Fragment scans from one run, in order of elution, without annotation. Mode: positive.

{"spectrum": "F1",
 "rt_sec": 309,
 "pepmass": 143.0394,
 "mass": [59.0612, 62.9299, 79.0185, 88.0237, 103.9560, 121.9663],
 "int": [40, 141, 121, 101, 66, 1000]}

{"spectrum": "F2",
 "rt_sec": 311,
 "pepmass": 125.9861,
 "mass": [81.0712, 84.9604, 124.0870],
 "int": [67, 269, 1000]}

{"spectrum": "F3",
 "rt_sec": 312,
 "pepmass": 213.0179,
 "mass": [84.9604, 88.0762, 88.9533, 102.9713, 106.9645, 125.9873, 129.9809, 143.9969, 147.9900, 195.1242],
 "int": [847, 301, 1000, 92, 144, 62, 128, 276, 265, 53]}

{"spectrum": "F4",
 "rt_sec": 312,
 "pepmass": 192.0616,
 "mass": [59.0500, 82.0145, 86.9942, 100.0248, 105.0036, 110.0103, 118.0352, 128.0194, 129.0221, 130.0184, 146.0297, 151.0354],
 "int": [41, 56, 81, 156, 75, 117, 56, 1000, 166, 110, 233, 68]}

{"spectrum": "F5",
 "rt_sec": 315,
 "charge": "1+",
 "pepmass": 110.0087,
 "mass": [67.0555, 69.0458, 70.0664, 108.0824],
 "int": [258, 388, 1000, 953]}

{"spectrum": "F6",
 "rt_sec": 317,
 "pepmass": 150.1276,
 "mass": [68.9835, 82.0145, 86.9943, 89.0612, 100.0248, 105.0037, 110.0103, 118.0365, 123.0153, 128.0194, 129.0207, 134.0617, 146.0317, 150.1277],
 "int": [43, 107, 161, 384, 385, 183, 95, 152, 54, 1000, 94, 108, 232, 601]}

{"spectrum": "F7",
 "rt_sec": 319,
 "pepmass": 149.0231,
 "mass": [64.9280, 86.9942, 89.0604, 100.0249, 105.0038, 105.9554, 110.0104, 118.0366, 123.9645, 124.9693, 128.0193, 146.0299, 146.9804, 149.0233],
 "int": [220, 53, 106, 175, 67, 46, 54, 54, 1000, 48, 492, 113, 60, 87]}

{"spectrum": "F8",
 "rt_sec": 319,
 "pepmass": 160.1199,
 "mass": [72.0816, 84.9606, 90.9773, 117.0701, 118.0748, 131.0856, 132.0889, 160.1222],
 "int": [273, 47, 219, 1000, 100, 983, 143, 109]}

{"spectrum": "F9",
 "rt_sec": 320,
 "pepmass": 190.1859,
 "mass": [117.0701, 128.0193, 131.0856, 159.1168, 160.1201],
 "int": [220, 136, 264, 1000, 161]}

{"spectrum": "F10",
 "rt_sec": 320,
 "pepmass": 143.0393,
 "mass": [62.9299, 79.0185, 88.0237, 103.9572, 121.9663],
 "int": [140, 102, 82, 79, 1000]}

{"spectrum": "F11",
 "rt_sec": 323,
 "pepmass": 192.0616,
 "mass": [59.0500, 82.0152, 86.9942, 100.0247, 105.0036, 110.0102, 118.0365, 128.0193, 129.0221, 130.0183, 146.0297, 147.0331, 151.0355, 159.1167],
 "int": [43, 44, 67, 149, 70, 131, 45, 1000, 164, 124, 243, 44, 65, 86]}

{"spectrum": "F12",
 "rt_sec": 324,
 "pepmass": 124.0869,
 "mass": [79.0185, 84.9611, 88.0237, 122.0966, 124.0870],
 "int": [142, 64, 111, 677, 1000]}

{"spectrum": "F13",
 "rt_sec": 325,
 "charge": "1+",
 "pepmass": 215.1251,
 "mass": [79.1098, 84.9603, 88.0771, 88.9534, 92.9505, 102.9713, 111.0451, 140.9148, 143.9974, 151.9884, 155.0718, 173.0824, 215.1254],
 "int": [57, 469, 73, 76, 99, 78, 118, 66, 153, 97, 337, 277, 1000]}

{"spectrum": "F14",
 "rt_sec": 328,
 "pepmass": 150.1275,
 "mass": [68.9835, 82.0144, 86.9933, 89.0603, 100.0248, 105.0037, 110.0091, 118.0352, 128.0194, 129.0220, 134.0600, 146.0298, 150.1277],
 "int": [69, 106, 127, 462, 431, 236, 118, 146, 1000, 78, 93, 269, 752]}

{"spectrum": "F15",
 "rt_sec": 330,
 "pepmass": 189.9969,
 "mass": [82.0152, 86.9942, 100.0247, 105.0035, 110.0103, 118.0351, 128.0193, 146.0297, 151.0359, 164.9831, 166.9836],
 "int": [51, 51, 113, 59, 124, 45, 1000, 220, 63, 111, 143]}

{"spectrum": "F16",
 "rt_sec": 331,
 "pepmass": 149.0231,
 "mass": [64.9280, 86.9933, 89.0603, 100.0248, 105.0048, 105.9555, 110.0104, 118.0365, 123.9645, 128.0193, 146.0299, 146.9800, 149.0235],
 "int": [253, 64, 115, 155, 94, 56, 41, 66, 1000, 418, 105, 71, 63]}

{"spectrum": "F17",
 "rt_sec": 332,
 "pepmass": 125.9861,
 "mass": [81.0710, 84.9612, 124.0783, 124.0871],
 "int": [49, 229, 134, 1000]}

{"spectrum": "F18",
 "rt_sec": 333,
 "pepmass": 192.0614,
 "mass": [59.0500, 82.0144, 86.9942, 100.0248, 105.0037, 110.0089, 118.0351, 128.0193, 129.0221, 130.0184, 146.0298, 147.0330, 151.0357],
 "int": [40, 60, 81, 156, 72, 118, 49, 1000, 152, 121, 227, 41, 74]}

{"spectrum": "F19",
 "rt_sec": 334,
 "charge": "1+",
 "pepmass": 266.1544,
 "mass": [84.0822, 85.0854, 90.9779, 98.9856, 158.8635, 218.9855, 266.1552],
 "int": [1000, 88, 163, 402, 43, 53, 337]}

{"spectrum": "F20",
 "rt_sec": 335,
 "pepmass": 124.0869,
 "mass": [56.9661, 79.0185, 83.0613, 84.9613, 88.0238, 122.0965, 124.0870],
 "int": [53, 104, 29, 61, 154, 616, 1000]}

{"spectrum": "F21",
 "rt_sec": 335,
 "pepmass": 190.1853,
 "mass": [117.0699, 131.0854, 132.0887, 159.1165, 160.1199],
 "int": [93, 512, 64, 1000, 162]}

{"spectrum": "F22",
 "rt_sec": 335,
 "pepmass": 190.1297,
 "mass": [117.0701, 131.0856, 132.0890, 159.1167, 160.1201],
 "int": [97, 522, 58, 1000, 154]}

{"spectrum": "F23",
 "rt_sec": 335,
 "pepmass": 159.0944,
 "mass": [117.0701, 131.0856, 132.0890],
 "int": [220, 1000, 125]}

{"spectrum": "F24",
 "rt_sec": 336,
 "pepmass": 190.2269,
 "mass": [117.0700, 131.0855, 132.0888, 159.1167, 160.1200],
 "int": [94, 570, 75, 1000, 173]}

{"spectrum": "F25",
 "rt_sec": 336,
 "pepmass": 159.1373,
 "mass": [117.0701, 131.0856, 132.0888],
 "int": [255, 1000, 141]}

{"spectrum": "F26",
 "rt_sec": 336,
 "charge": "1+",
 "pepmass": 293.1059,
 "mass": [131.0873, 188.1432, 189.1465, 250.0650, 251.0680, 252.0644, 252.0847, 253.0842, 254.0786, 268.0755, 269.0789, 270.0951, 272.0892, 293.1100],
 "int": [66, 1000, 122, 914, 143, 91, 852, 141, 403, 459, 79, 347, 153, 64]}

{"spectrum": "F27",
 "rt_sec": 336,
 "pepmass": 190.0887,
 "mass": [117.0701, 131.0855, 132.0888, 159.1167, 160.1200],
 "int": [106, 589, 68, 1000, 147]}

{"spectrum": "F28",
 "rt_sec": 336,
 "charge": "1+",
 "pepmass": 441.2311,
 "mass": [188.1432, 189.1469, 250.0649, 251.0681, 252.0820, 253.0841, 254.0787, 268.0755, 269.0794, 270.0932, 271.0946, 272.0890, 293.1081, 441.2317],
 "int": [722, 76, 722, 109, 1000, 161, 332, 575, 84, 580, 103, 187, 69, 71]}

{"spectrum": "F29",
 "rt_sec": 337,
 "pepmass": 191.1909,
 "mass": [117.0701, 131.0856, 132.0889, 159.1168, 160.1201],
 "int": [98, 562, 87, 1000, 188]}

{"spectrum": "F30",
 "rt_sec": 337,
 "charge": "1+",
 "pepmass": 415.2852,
 "mass": [117.0701, 131.0855, 159.1167, 160.1200, 190.1589, 191.1625],
 "int": [58, 336, 930, 117, 1000, 124]}

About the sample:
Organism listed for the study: Law enforcement seizures, Powder
Study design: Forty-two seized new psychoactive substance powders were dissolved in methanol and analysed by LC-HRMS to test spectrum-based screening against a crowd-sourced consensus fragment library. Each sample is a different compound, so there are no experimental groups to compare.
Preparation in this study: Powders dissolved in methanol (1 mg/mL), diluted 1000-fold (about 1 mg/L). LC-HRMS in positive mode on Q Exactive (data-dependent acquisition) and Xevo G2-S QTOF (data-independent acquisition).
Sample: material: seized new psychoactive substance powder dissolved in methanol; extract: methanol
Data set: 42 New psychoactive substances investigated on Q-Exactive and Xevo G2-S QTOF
